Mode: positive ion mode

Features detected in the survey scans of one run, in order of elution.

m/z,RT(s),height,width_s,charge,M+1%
573.471,1064,3.7e1,7,-,-
582.822,1064,1.8e1,4,-,-
672.579,1065,5.8e1,11,-,-
567.519,1065,5.4e1,5,-,-
870.703,1065,5.3e1,11,-,-
548.470,1065,5.3e1,5,-,-
522.468,1065,3.9e1,2,-,-
535.461,1065,3.2e1,5,-,-
533.437,1065,2.6e1,4,-,-
294.928,1065,2.1e1,4,-,-
605.544,1065,5.9e1,3,-,-
575.486,1065,5.5e1,7,-,-
642.534,1065,5.1e1,4,-,-
681.566,1065,4.6e1,4,-,-
510.466,1065,4.0e1,13,-,-
685.570,1065,3.4e1,6,-,-
546.462,1065,3.2e1,4,-,-
496.460,1065,2.8e1,3,-,-
595.561,1066,5.8e1,6,-,-
665.622,1066,5.1e1,6,-,-
537.884,1066,4.8e1,5,-,-
524.482,1066,4.6e1,12,-,-
538.497,1066,5.9e1,6,-,-
617.539,1066,5.8e1,6,-,-
651.612,1066,5.1e1,7,-,-
588.510,1066,5.0e1,6,-,-
536.478,1066,4.7e1,5,-,-
909.711,1066,2.7e1,14,-,-
197.970,1066,2.5e1,4,-,-
519.433,1066,2.3e1,6,-,-
505.423,1066,2.2e1,3,-,-
544.437,1066,2.1e1,4,-,-
574.489,1067,5.2e1,5,-,-
671.563,1067,4.6e1,4,-,-
591.515,1067,5.9e1,2,-,-
579.525,1067,5.5e1,13,-,-
548.481,1067,5.2e1,9,-,-
129.991,1067,4.6e1,7,-,-
326.862,1068,2.3e1,4,-,-
100.018,1069,5.1e1,2,-,-
313.894,1070,5.6e1,3,-,-
102.512,1070,5.0e1,2,-,-
137.968,1070,4.9e1,4,-,-
399.796,1070,3.2e1,4,-,-
360.796,1070,2.8e1,3,-,-
458.704,1071,4.0e1,5,-,-
126.969,1071,3.8e1,7,-,-
156.966,1071,3.7e1,5,-,-
283.902,1072,3.6e1,6,-,-
130.011,1072,2.9e1,6,-,-
108.967,1072,1.9e1,4,-,-
446.693,1072,2.9e1,3,-,-
217.861,1072,2.7e1,4,-,-
459.708,1072,2.5e1,2,-,-
174.956,1073,3.8e1,5,-,-
145.932,1073,3.7e1,5,-,-
312.799,1073,3.5e1,3,-,-
429.711,1073,3.2e1,4,-,-
139.473,1073,2.5e1,4,-,-
133.934,1074,3.4e1,3,-,-
212.881,1074,3.0e1,6,-,-
255.909,1074,2.6e1,3,-,-
124.963,1074,2.5e1,5,-,-
253.841,1074,9.1e0,4,-,-
421.774,1075,3.3e1,4,-,-
520.683,1075,1.9e1,3,-,-
117.966,1075,1.5e1,3,-,-
432.807,1075,7.1e0,4,-,-
169.978,1076,5.8e1,13,-,-
262.850,1076,3.5e1,8,-,-
153.983,1076,2.6e1,3,-,-
100.517,1076,2.2e1,4,-,-
276.885,1076,2.1e1,5,-,-
109.025,1076,1.6e1,4,-,-
195.991,1076,1.5e1,6,-,-
176.978,1076,1.7e1,5,-,-
408.769,1077,5.9e1,6,-,-
304.879,1077,3.6e1,4,-,-
110.524,1077,3.1e1,10,-,-
363.773,1077,3.9e1,9,-,-
117.938,1077,2.7e1,6,-,-
291.847,1077,1.7e1,7,-,-
125.983,1077,1.3e1,3,-,-
102.514,1077,9.1e0,5,-,-
108.973,1077,9.1e0,3,-,-
419.754,1077,6.6e0,3,-,-
127.966,1078,1.8e1,4,-,-
187.959,1078,1.5e1,5,-,-
289.882,1078,1.0e1,5,-,-
144.987,1078,3.0e1,9,-,-
127.460,1078,1.6e1,6,-,-
111.527,1078,1.3e1,5,-,-
121.963,1078,8.0e0,4,-,-
414.723,1079,3.9e1,3,-,-
206.428,1079,1.4e1,6,-,-
375.768,1079,1.0e1,3,-,-
112.021,1079,3.8e1,8,-,-
186.419,1080,9.4e0,5,-,-
359.796,1080,9.1e0,4,-,-
133.978,1080,1.6e1,5,-,-
386.827,1080,1.4e1,3,-,-
109.029,1080,1.3e1,3,-,-
206.917,1080,1.1e1,4,-,-
480.689,1080,7.1e0,4,-,-
165.985,1081,2.0e1,4,-,-
102.021,1081,1.4e1,3,-,-
125.476,1081,1.3e1,4,-,-
490.716,1081,1.0e1,4,-,-
554.144,1081,7.1e0,5,-,-
304.886,1081,2.7e1,5,-,-
210.923,1081,2.7e1,5,-,-
171.994,1082,5.9e1,4,-,-
334.860,1082,5.8e1,7,-,-
338.831,1082,4.2e1,6,-,-
134.478,1082,1.3e1,7,-,-
472.736,1082,8.1e0,4,-,-
223.908,1083,2.1e1,3,-,-
155.994,1083,1.7e1,3,-,-
125.472,1083,1.5e1,5,-,-
148.472,1083,1.1e1,9,-,-
148.972,1083,1.1e1,9,-,-
426.822,1083,7.1e0,7,-,-
174.448,1083,6.1e0,6,-,-
165.450,1083,3.3e1,6,-,-
131.973,1083,2.8e1,5,-,-
414.726,1084,4.9e1,5,-,-
145.934,1084,3.7e1,15,-,-
110.526,1084,2.4e1,3,-,-
527.663,1084,9.1e0,4,-,-
138.986,1085,1.8e1,4,-,-
572.639,1085,1.1e1,5,-,-
103.965,1085,1.1e1,7,-,-
111.524,1085,9.1e0,5,-,-
293.833,1085,4.4e1,5,-,-
405.771,1085,9.1e0,4,-,-
206.419,1085,7.1e0,5,-,-
165.446,1086,4.3e1,8,-,-
339.817,1086,1.2e1,6,-,-
311.844,1086,1.1e1,5,-,-
112.523,1086,9.1e0,7,-,-
363.778,1086,3.8e1,2,-,-
408.763,1086,3.8e1,6,-,-
140.960,1086,2.3e1,4,-,-
301.881,1086,6.3e0,5,-,-
147.971,1087,3.5e1,5,-,-
125.476,1087,1.3e1,5,-,-
361.780,1087,1.2e1,5,-,-
422.748,1087,9.9e0,4,-,-
100.517,1087,2.1e1,10,-,-
453.760,1087,1.7e1,3,-,-
310.835,1088,3.5e1,4,-,-
184.977,1088,2.5e1,3,-,-
144.982,1088,1.7e1,5,-,-
247.941,1088,1.0e1,7,-,-
241.883,1088,2.9e1,4,-,-
133.975,1089,1.1e1,4,-,-
141.005,1089,6.3e0,3,-,-
303.865,1089,2.8e1,3,-,-
407.787,1089,5.2e0,5,-,-
187.953,1090,1.3e1,4,-,-
288.892,1090,1.0e1,7,-,-
195.912,1090,9.1e0,5,-,-
144.937,1090,1.4e1,9,-,-
210.921,1090,1.3e1,4,-,-
160.970,1090,1.1e1,5,-,-
208.941,1090,6.8e0,8,-,-
108.961,1091,1.1e1,5,-,-
124.963,1091,6.1e0,3,-,-
158.003,1091,2.2e1,9,-,-
409.773,1091,8.4e0,5,-,-
152.997,1091,7.1e0,8,-,-
100.513,1092,1.9e1,15,-,-
455.765,1092,7.6e0,4,-,-
115.972,1093,3.5e1,2,-,-
276.883,1093,2.6e1,7,-,-
241.874,1093,1.9e1,5,-,-
131.979,1093,1.5e1,5,-,-
131.935,1093,1.2e1,5,-,-
131.929,1094,8.1e0,7,-,-
138.990,1094,5.8e0,4,-,-
125.473,1094,8.1e0,4,-,-
130.015,1094,8.0e0,5,-,-
552.611,1094,5.1e0,5,-,-
363.778,1095,2.9e1,5,-,-
304.882,1095,2.0e1,4,-,-
603.561,1095,9.1e0,5,-,-
218.862,1095,5.5e0,5,-,-
415.726,1095,1.1e1,5,-,-
466.710,1095,5.7e0,4,-,-
149.955,1096,1.4e1,8,-,-
115.969,1096,3.8e1,5,-,-
140.962,1096,1.6e1,4,-,-
102.019,1096,1.0e1,6,-,-
145.930,1097,2.7e1,7,-,-
129.955,1097,9.1e0,5,-,-
234.946,1097,2.3e1,5,-,-
236.936,1097,1.4e1,4,-,-
141.002,1097,9.4e0,6,-,-
408.770,1098,3.8e1,10,-,-
176.964,1098,5.5e0,4,-,-
